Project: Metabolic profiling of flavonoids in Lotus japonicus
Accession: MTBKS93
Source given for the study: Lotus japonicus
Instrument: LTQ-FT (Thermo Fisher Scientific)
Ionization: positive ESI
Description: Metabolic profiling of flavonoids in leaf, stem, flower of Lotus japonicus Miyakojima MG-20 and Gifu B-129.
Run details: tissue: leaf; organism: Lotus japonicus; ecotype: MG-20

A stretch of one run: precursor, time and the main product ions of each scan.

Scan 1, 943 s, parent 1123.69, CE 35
- [994.65,6%]
- [995.67,4%]
- [1037.74,3%]
- [1065.61,100%]
- [1066.64,62%]
- [1067.74,18%]
- [1095.69,3%]
- [1105.62,22%]
- [1106.67,16%]
- [1107.73,4%]

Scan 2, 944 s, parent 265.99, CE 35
- [249.03,100%]

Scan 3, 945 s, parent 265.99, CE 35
- [249.05,100%]

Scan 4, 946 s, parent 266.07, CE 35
- [249.11,100%]

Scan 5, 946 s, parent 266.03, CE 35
- [249.05,100%]

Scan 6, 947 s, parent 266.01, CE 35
- [249.15,100%]

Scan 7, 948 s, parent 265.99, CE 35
- [221.00,1%]
- [249.04,100%]

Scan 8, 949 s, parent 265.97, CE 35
- [249.01,100%]

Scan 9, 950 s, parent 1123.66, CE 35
- [994.60,8%]
- [995.63,4%]
- [1037.66,4%]
- [1065.63,100%]
- [1066.60,62%]
- [1067.63,19%]
- [1095.65,3%]
- [1105.67,24%]
- [1106.69,15%]
- [1107.68,5%]

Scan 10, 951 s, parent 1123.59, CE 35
- [994.52,7%]
- [995.56,4%]
- [1037.67,3%]
- [1065.62,100%]
- [1066.64,57%]
- [1067.73,17%]
- [1095.63,4%]
- [1105.68,23%]
- [1106.65,16%]
- [1107.65,4%]

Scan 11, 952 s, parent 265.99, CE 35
- [249.06,100%]

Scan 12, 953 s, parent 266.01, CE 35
- [249.07,100%]

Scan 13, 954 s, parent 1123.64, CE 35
- [994.53,8%]
- [995.56,4%]
- [1038.61,4%]
- [1065.64,100%]
- [1066.62,57%]
- [1067.75,19%]
- [1095.63,4%]
- [1105.64,23%]
- [1106.67,16%]
- [1107.63,5%]

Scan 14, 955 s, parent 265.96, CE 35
- [249.04,100%]

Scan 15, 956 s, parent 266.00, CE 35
- [219.10,1%]
- [248.99,100%]

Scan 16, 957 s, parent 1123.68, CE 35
- [994.60,8%]
- [995.58,4%]
- [1037.61,3%]
- [1065.62,100%]
- [1066.65,63%]
- [1067.75,20%]
- [1095.67,3%]
- [1105.67,24%]
- [1106.65,14%]
- [1107.76,5%]

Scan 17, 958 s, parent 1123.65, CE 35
- [994.54,7%]
- [995.63,4%]
- [1038.76,3%]
- [1065.62,100%]
- [1066.61,62%]
- [1067.72,19%]
- [1095.68,4%]
- [1105.66,24%]
- [1106.69,15%]
- [1107.79,5%]

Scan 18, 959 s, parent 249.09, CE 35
- [100.96,5%]
- [114.99,28%]
- [117.04,9%]
- [132.98,2%]
- [173.00,100%]
- [174.15,4%]
- [175.10,7%]
- [191.17,1%]
- [231.03,2%]

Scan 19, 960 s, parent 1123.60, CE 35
- [994.57,7%]
- [995.61,5%]
- [1037.58,3%]
- [1065.65,100%]
- [1066.65,62%]
- [1067.67,16%]
- [1095.54,4%]
- [1105.67,25%]
- [1106.65,17%]
- [1107.66,4%]

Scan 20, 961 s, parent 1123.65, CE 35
- [994.56,7%]
- [995.63,5%]
- [1037.70,3%]
- [1065.59,100%]
- [1066.62,59%]
- [1067.59,22%]
- [1095.55,3%]
- [1105.64,19%]
- [1106.66,13%]
- [1107.80,4%]

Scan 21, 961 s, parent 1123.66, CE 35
- [994.62,7%]
- [995.58,4%]
- [1038.61,3%]
- [1065.66,100%]
- [1066.62,65%]
- [1067.72,21%]
- [1095.68,4%]
- [1105.68,27%]
- [1106.71,15%]
- [1107.72,6%]

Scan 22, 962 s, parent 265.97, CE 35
- [249.12,100%]

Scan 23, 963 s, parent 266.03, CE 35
- [249.10,100%]

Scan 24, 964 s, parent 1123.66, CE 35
- [994.64,7%]
- [995.56,4%]
- [1037.69,4%]
- [1065.59,100%]
- [1066.61,63%]
- [1067.70,18%]
- [1095.72,3%]
- [1105.68,22%]
- [1106.65,17%]
- [1107.63,5%]

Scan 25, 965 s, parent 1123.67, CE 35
- [994.64,6%]
- [995.62,4%]
- [1037.63,3%]
- [1065.66,100%]
- [1066.68,65%]
- [1067.67,19%]
- [1095.60,4%]
- [1105.65,25%]
- [1106.68,17%]
- [1107.75,5%]

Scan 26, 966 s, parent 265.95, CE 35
- [249.04,100%]

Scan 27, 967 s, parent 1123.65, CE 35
- [994.56,10%]
- [995.51,7%]
- [1037.81,3%]
- [1065.61,100%]
- [1066.67,62%]
- [1067.78,17%]
- [1095.60,3%]
- [1096.58,3%]
- [1105.62,23%]
- [1106.61,19%]

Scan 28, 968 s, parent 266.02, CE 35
- [249.06,100%]

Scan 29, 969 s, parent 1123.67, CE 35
- [994.64,8%]
- [995.64,5%]
- [1037.65,3%]
- [1065.65,100%]
- [1066.67,62%]
- [1067.61,17%]
- [1095.65,3%]
- [1105.68,23%]
- [1106.66,16%]
- [1107.76,6%]

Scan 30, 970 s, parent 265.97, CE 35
- [249.12,100%]

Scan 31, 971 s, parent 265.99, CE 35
- [249.03,100%]

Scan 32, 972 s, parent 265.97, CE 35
- [180.10,2%]
- [249.01,100%]

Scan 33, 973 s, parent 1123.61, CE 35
- [994.55,10%]
- [995.62,6%]
- [1037.55,3%]
- [1038.68,3%]
- [1065.64,100%]
- [1066.66,59%]
- [1067.66,20%]
- [1105.70,23%]
- [1106.70,12%]
- [1107.70,5%]

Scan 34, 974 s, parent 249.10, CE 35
- [100.98,5%]
- [114.99,31%]
- [116.15,1%]
- [117.03,12%]
- [173.04,100%]
- [174.07,5%]
- [174.94,5%]
- [230.97,6%]

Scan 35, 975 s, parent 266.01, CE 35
- [144.99,1%]
- [162.99,4%]
- [180.13,8%]
- [221.03,1%]
- [247.38,1%]
- [248.98,100%]

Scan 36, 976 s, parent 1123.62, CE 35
- [994.58,8%]
- [995.64,4%]
- [1037.70,4%]
- [1065.62,100%]
- [1066.62,69%]
- [1067.63,21%]
- [1095.65,4%]
- [1105.62,26%]
- [1106.66,16%]
- [1107.77,4%]

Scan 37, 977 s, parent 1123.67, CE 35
- [863.50,4%]
- [994.57,9%]
- [995.64,4%]
- [1037.70,3%]
- [1065.64,100%]
- [1066.67,62%]
- [1067.69,20%]
- [1105.64,20%]
- [1106.70,16%]
- [1107.73,5%]

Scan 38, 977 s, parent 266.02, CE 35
- [85.02,1%]
- [145.02,4%]
- [163.00,11%]
- [180.10,30%]
- [181.17,2%]
- [220.67,2%]
- [224.52,5%]
- [238.13,1%]
- [248.21,42%]
- [249.07,100%]

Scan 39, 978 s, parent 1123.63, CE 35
- [863.58,3%]
- [994.62,10%]
- [995.60,5%]
- [1065.59,100%]
- [1066.62,65%]
- [1067.62,20%]
- [1095.62,4%]
- [1105.70,23%]
- [1106.70,14%]
- [1107.65,7%]

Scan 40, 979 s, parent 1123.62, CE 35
- [994.64,7%]
- [995.66,6%]
- [1037.79,4%]
- [1065.66,100%]
- [1066.61,57%]
- [1067.74,21%]
- [1095.63,2%]
- [1105.61,23%]
- [1106.65,14%]
- [1107.69,6%]

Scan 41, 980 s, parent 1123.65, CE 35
- [994.55,7%]
- [995.58,4%]
- [1037.62,3%]
- [1065.62,100%]
- [1066.64,55%]
- [1067.63,21%]
- [1095.67,4%]
- [1105.66,23%]
- [1106.72,15%]
- [1107.71,4%]

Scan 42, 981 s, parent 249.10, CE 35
- [101.02,7%]
- [114.93,35%]
- [116.97,13%]
- [132.96,2%]
- [172.99,100%]
- [174.06,4%]
- [175.07,7%]
- [206.97,1%]
- [230.29,3%]
- [230.99,6%]

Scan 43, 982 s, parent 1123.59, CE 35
- [994.54,7%]
- [995.57,3%]
- [1037.64,3%]
- [1065.65,100%]
- [1066.67,62%]
- [1067.64,18%]
- [1095.68,4%]
- [1105.63,23%]
- [1106.73,14%]
- [1107.76,4%]

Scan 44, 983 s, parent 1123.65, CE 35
- [994.49,6%]
- [995.53,4%]
- [1037.62,3%]
- [1065.55,100%]
- [1066.65,63%]
- [1067.67,19%]
- [1095.57,5%]
- [1105.67,23%]
- [1106.65,18%]
- [1107.63,6%]

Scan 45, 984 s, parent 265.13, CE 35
- [85.04,2%]
- [127.10,2%]
- [145.02,14%]
- [162.86,41%]
- [164.00,2%]
- [180.02,100%]
- [181.11,5%]
- [220.95,6%]
- [248.09,91%]
- [249.12,8%]

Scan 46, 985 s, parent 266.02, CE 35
- [144.96,14%]
- [162.90,41%]
- [163.95,2%]
- [180.02,100%]
- [181.10,8%]
- [220.93,10%]
- [224.69,17%]
- [238.22,2%]
- [248.09,99%]
- [249.10,38%]

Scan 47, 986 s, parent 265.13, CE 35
- [126.99,2%]
- [145.05,17%]
- [162.34,4%]
- [163.02,44%]
- [163.96,2%]
- [180.02,98%]
- [181.06,6%]
- [221.07,5%]
- [248.04,100%]
- [249.08,11%]

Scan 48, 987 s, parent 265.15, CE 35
- [84.97,2%]
- [127.03,2%]
- [144.92,16%]
- [162.90,42%]
- [164.02,2%]
- [180.03,94%]
- [181.20,4%]
- [220.92,7%]
- [248.06,100%]
- [249.06,7%]

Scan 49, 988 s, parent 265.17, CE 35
- [85.07,1%]
- [127.11,2%]
- [145.04,16%]
- [162.87,48%]
- [163.94,2%]
- [180.02,94%]
- [181.13,5%]
- [220.83,6%]
- [248.08,100%]
- [249.09,10%]

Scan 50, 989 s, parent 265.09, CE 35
- [84.98,1%]
- [144.95,16%]
- [162.92,38%]
- [164.03,2%]
- [180.04,100%]
- [181.08,5%]
- [220.85,4%]
- [247.49,8%]
- [248.13,80%]
- [249.14,8%]

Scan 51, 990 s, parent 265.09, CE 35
- [85.07,1%]
- [127.10,3%]
- [144.53,2%]
- [145.13,12%]
- [162.87,40%]
- [180.17,98%]
- [181.14,4%]
- [220.86,7%]
- [248.03,100%]
- [249.03,7%]

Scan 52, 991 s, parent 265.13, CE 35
- [84.96,2%]
- [145.01,17%]
- [162.27,5%]
- [163.00,38%]
- [164.09,2%]
- [180.07,100%]
- [181.14,4%]
- [220.93,5%]
- [248.04,99%]
- [249.08,8%]

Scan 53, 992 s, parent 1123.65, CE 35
- [994.55,7%]
- [995.59,4%]
- [1037.70,3%]
- [1065.62,100%]
- [1066.60,63%]
- [1067.63,17%]
- [1095.57,3%]
- [1105.63,24%]
- [1106.65,14%]
- [1107.62,6%]

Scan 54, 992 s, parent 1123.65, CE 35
- [994.63,7%]
- [995.61,4%]
- [1037.56,3%]
- [1065.66,100%]
- [1066.63,54%]
- [1067.73,20%]
- [1095.55,4%]
- [1105.63,23%]
- [1106.68,14%]
- [1107.75,5%]

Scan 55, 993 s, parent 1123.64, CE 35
- [994.60,8%]
- [995.58,5%]
- [1037.54,4%]
- [1065.62,100%]
- [1066.66,57%]
- [1067.73,17%]
- [1095.61,4%]
- [1105.65,25%]
- [1106.65,16%]
- [1107.66,5%]

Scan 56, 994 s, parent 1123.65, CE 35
- [994.57,8%]
- [995.63,5%]
- [1037.69,3%]
- [1065.65,100%]
- [1066.66,61%]
- [1067.71,19%]
- [1095.68,4%]
- [1105.66,23%]
- [1106.70,15%]
- [1107.69,5%]

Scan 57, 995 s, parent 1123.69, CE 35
- [994.70,6%]
- [995.67,5%]
- [1037.67,3%]
- [1065.67,100%]
- [1066.68,59%]
- [1067.70,20%]
- [1095.69,3%]
- [1105.64,23%]
- [1106.69,14%]
- [1107.82,6%]

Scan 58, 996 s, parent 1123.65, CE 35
- [994.58,8%]
- [995.67,6%]
- [1037.62,4%]
- [1038.71,3%]
- [1065.61,100%]
- [1066.68,63%]
- [1067.73,21%]
- [1105.66,23%]
- [1106.65,16%]
- [1107.76,5%]

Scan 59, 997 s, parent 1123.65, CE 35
- [994.70,6%]
- [995.59,5%]
- [1037.71,3%]
- [1065.66,100%]
- [1066.64,61%]
- [1067.61,18%]
- [1095.67,4%]
- [1105.64,24%]
- [1106.72,13%]
- [1107.80,6%]

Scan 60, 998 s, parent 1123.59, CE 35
- [994.58,6%]
- [995.57,5%]
- [1037.63,3%]
- [1065.62,100%]
- [1066.69,64%]
- [1067.80,17%]
- [1095.61,4%]
- [1105.62,23%]
- [1106.68,14%]
- [1107.73,5%]

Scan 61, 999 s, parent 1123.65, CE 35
- [994.57,9%]
- [995.69,5%]
- [1037.73,5%]
- [1065.63,100%]
- [1066.64,61%]
- [1067.74,21%]
- [1095.52,4%]
- [1105.63,22%]
- [1106.69,15%]
- [1107.77,6%]

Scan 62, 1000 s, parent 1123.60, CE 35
- [994.60,7%]
- [995.66,4%]
- [1037.62,4%]
- [1065.62,100%]
- [1066.70,62%]
- [1067.66,16%]
- [1095.65,3%]
- [1105.64,22%]
- [1106.68,15%]
- [1107.74,4%]

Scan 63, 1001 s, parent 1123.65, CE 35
- [994.60,7%]
- [995.62,5%]
- [1037.67,4%]
- [1065.64,100%]
- [1066.66,64%]
- [1067.73,22%]
- [1095.61,4%]
- [1105.66,21%]
- [1106.67,16%]
- [1107.81,5%]

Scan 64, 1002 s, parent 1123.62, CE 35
- [994.53,8%]
- [995.59,5%]
- [1037.60,3%]
- [1065.58,100%]
- [1066.60,61%]
- [1067.71,19%]
- [1095.67,3%]
- [1105.67,23%]
- [1106.63,18%]
- [1107.62,5%]

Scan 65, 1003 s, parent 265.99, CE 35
- [145.03,1%]
- [162.98,5%]
- [180.06,10%]
- [223.40,1%]
- [247.41,2%]
- [248.39,20%]
- [249.19,100%]

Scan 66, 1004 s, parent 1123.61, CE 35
- [863.43,4%]
- [994.63,8%]
- [995.63,5%]
- [1037.64,4%]
- [1065.65,100%]
- [1066.65,71%]
- [1067.61,20%]
- [1105.65,24%]
- [1106.65,15%]
- [1107.73,4%]

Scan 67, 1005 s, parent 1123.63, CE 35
- [994.65,8%]
- [995.58,5%]
- [1037.66,6%]
- [1065.63,100%]
- [1066.66,57%]
- [1067.74,17%]
- [1095.57,5%]
- [1105.64,23%]
- [1106.67,17%]
- [1107.79,5%]

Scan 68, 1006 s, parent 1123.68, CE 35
- [994.52,7%]
- [995.52,5%]
- [1037.63,4%]
- [1065.63,100%]
- [1066.58,62%]
- [1067.72,22%]
- [1095.70,4%]
- [1105.62,24%]
- [1106.66,16%]
- [1107.72,7%]

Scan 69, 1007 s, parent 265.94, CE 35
- [144.98,1%]
- [162.90,3%]
- [180.10,7%]
- [247.92,10%]
- [249.04,100%]

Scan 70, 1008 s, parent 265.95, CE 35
- [144.95,1%]
- [163.04,3%]
- [180.02,7%]
- [247.48,1%]
- [248.46,19%]
- [249.10,100%]

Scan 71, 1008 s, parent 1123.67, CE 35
- [994.56,8%]
- [995.66,5%]
- [1037.61,3%]
- [1065.58,100%]
- [1066.63,59%]
- [1067.72,22%]
- [1095.74,4%]
- [1105.66,24%]
- [1106.71,17%]
- [1107.78,7%]

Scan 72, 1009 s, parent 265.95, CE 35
- [162.95,2%]
- [180.15,6%]
- [247.29,1%]
- [248.32,12%]
- [249.09,100%]

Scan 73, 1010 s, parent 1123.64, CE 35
- [863.44,3%]
- [994.56,7%]
- [995.50,5%]
- [1037.62,3%]
- [1065.59,100%]
- [1066.64,63%]
- [1067.75,16%]
- [1105.63,23%]
- [1106.64,17%]
- [1107.68,4%]

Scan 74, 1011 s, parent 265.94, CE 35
- [162.99,3%]
- [180.09,7%]
- [249.00,100%]

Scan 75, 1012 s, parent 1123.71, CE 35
- [994.58,8%]
- [995.63,5%]
- [1037.73,3%]
- [1065.66,100%]
- [1066.64,66%]
- [1067.63,21%]
- [1096.66,4%]
- [1105.73,24%]
- [1106.69,14%]
- [1107.68,5%]

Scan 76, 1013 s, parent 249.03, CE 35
- [101.01,4%]
- [114.96,32%]
- [117.03,11%]
- [133.00,1%]
- [172.99,100%]
- [174.43,4%]
- [175.14,4%]
- [191.08,1%]
- [230.43,3%]
- [231.08,3%]

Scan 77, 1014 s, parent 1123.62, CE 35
- [994.60,7%]
- [995.65,4%]
- [1038.72,3%]
- [1065.64,100%]
- [1066.68,63%]
- [1067.69,19%]
- [1095.70,3%]
- [1105.63,26%]
- [1106.67,17%]
- [1107.71,4%]

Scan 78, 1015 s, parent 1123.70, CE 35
- [994.58,9%]
- [995.67,5%]
- [1037.62,4%]
- [1065.63,100%]
- [1066.63,65%]
- [1067.69,23%]
- [1095.53,4%]
- [1105.63,25%]
- [1106.70,18%]
- [1107.75,4%]

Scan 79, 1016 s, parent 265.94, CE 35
- [163.03,2%]
- [180.12,4%]
- [247.08,1%]
- [248.35,12%]
- [249.04,100%]

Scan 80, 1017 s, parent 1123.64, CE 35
- [994.64,6%]
- [995.69,3%]
- [1038.73,3%]
- [1065.61,100%]
- [1066.59,62%]
- [1067.62,19%]
- [1095.66,3%]
- [1105.65,22%]
- [1106.70,17%]
- [1107.66,5%]

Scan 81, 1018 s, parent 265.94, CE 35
- [162.91,2%]
- [180.08,4%]
- [249.02,100%]

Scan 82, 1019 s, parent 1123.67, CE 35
- [994.58,8%]
- [995.56,6%]
- [1037.67,3%]
- [1065.67,100%]
- [1066.62,58%]
- [1067.62,18%]
- [1095.76,4%]
- [1105.67,23%]
- [1106.72,15%]
- [1107.74,5%]

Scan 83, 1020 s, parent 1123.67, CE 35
- [994.59,7%]
- [995.65,3%]
- [1037.72,4%]
- [1065.65,100%]
- [1066.64,63%]
- [1067.74,20%]
- [1095.63,4%]
- [1105.64,25%]
- [1106.69,17%]
- [1107.77,5%]

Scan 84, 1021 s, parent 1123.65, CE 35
- [994.62,7%]
- [995.73,5%]
- [1037.63,4%]
- [1065.63,100%]
- [1066.68,65%]
- [1067.70,21%]
- [1095.56,4%]
- [1105.65,25%]
- [1106.70,14%]
- [1107.75,5%]

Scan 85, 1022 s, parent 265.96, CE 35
- [162.93,2%]
- [180.12,3%]
- [249.02,100%]

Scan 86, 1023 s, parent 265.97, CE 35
- [162.87,2%]
- [180.04,3%]
- [249.02,100%]

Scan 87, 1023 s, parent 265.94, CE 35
- [162.94,2%]
- [180.17,5%]
- [248.49,15%]
- [249.19,100%]

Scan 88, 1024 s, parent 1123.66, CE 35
- [994.62,7%]
- [995.58,4%]
- [1037.66,4%]
- [1065.64,100%]
- [1066.61,67%]
- [1067.65,18%]
- [1095.67,3%]
- [1105.62,24%]
- [1106.67,17%]
- [1107.80,5%]

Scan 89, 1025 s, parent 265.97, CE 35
- [162.83,2%]
- [180.09,3%]
- [249.04,100%]

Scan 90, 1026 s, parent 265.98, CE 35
- [163.04,2%]
- [180.09,3%]
- [249.05,100%]

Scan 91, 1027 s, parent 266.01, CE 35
- [163.04,1%]
- [180.01,3%]
- [249.02,100%]

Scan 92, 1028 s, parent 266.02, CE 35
- [162.93,1%]
- [180.01,3%]
- [249.11,100%]

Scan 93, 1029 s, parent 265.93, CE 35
- [162.96,2%]
- [180.17,4%]
- [238.10,1%]
- [247.14,1%]
- [249.08,100%]

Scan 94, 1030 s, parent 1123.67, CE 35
- [994.56,7%]
- [995.60,5%]
- [1037.68,4%]
- [1065.59,100%]
- [1066.62,61%]
- [1067.76,17%]
- [1095.66,3%]
- [1105.64,26%]
- [1106.64,16%]
- [1107.70,5%]

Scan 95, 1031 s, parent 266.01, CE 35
- [180.07,3%]
- [248.39,10%]
- [249.11,100%]

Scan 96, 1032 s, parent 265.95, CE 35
- [162.93,2%]
- [180.13,3%]
- [249.05,100%]

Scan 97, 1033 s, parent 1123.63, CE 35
- [994.54,10%]
- [995.55,5%]
- [1037.56,4%]
- [1065.59,100%]
- [1066.63,70%]
- [1067.78,17%]
- [1095.56,4%]
- [1105.62,24%]
- [1106.63,17%]
- [1107.71,5%]

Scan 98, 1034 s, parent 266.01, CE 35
- [162.92,1%]
- [180.13,3%]
- [249.05,100%]

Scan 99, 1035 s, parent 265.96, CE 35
- [162.83,2%]
- [180.14,3%]
- [249.05,100%]

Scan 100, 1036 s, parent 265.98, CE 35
- [163.05,1%]
- [180.14,3%]
- [249.03,100%]

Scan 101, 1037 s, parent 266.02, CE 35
- [162.87,2%]
- [180.14,3%]
- [249.02,100%]

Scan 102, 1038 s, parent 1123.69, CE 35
- [994.58,8%]
- [995.61,6%]
- [1037.61,4%]
- [1065.65,100%]
- [1066.65,63%]
- [1067.65,22%]
- [1095.71,4%]
- [1105.69,26%]
- [1106.73,16%]
- [1107.80,4%]

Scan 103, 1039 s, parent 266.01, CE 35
- [163.03,2%]
- [180.10,3%]
- [248.41,8%]
- [249.14,100%]

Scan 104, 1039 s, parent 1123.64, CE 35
- [994.52,8%]
- [995.63,4%]
- [1065.58,100%]
- [1066.65,60%]
- [1067.65,17%]
- [1095.62,4%]
- [1096.53,3%]
- [1105.63,23%]
- [1106.66,14%]
- [1107.59,5%]

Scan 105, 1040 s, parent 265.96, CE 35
- [162.90,1%]
- [180.14,3%]
- [249.05,100%]

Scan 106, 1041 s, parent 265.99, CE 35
- [162.84,1%]
- [180.11,3%]
- [249.05,100%]

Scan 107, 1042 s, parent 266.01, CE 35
- [162.91,1%]
- [180.13,2%]
- [248.98,100%]

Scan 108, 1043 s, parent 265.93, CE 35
- [162.95,1%]
- [180.06,3%]
- [246.92,2%]
- [248.43,10%]
- [249.05,100%]

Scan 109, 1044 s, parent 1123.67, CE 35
- [994.59,8%]
- [995.56,4%]
- [1037.67,3%]
- [1065.61,100%]
- [1066.61,61%]
- [1067.74,21%]
- [1095.67,4%]
- [1105.63,24%]
- [1106.70,16%]
- [1107.68,5%]

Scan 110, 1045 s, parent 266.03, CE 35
- [180.09,2%]
- [248.45,9%]
- [249.07,100%]

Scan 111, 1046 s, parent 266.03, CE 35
- [180.16,2%]
- [249.03,100%]

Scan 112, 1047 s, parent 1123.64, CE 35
- [994.64,8%]
- [995.60,4%]
- [1037.62,3%]
- [1065.64,100%]
- [1066.64,63%]
- [1067.72,19%]
- [1095.55,4%]
- [1105.62,23%]
- [1106.69,15%]
- [1107.74,5%]

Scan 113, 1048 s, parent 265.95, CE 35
- [180.03,3%]
- [249.02,100%]

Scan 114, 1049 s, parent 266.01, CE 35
- [163.05,2%]
- [180.09,3%]
- [249.03,100%]

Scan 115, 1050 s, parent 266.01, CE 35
- [180.15,2%]
- [249.02,100%]

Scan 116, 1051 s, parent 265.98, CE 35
- [162.94,2%]
- [180.07,2%]
- [249.04,100%]

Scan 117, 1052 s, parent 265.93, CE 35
- [180.03,3%]
- [249.04,100%]

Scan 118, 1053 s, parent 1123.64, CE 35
- [994.60,9%]
- [995.59,4%]
- [1037.65,4%]
- [1065.65,100%]
- [1066.65,65%]
- [1067.70,23%]
- [1095.65,3%]
- [1105.68,23%]
- [1106.74,16%]
- [1107.68,5%]
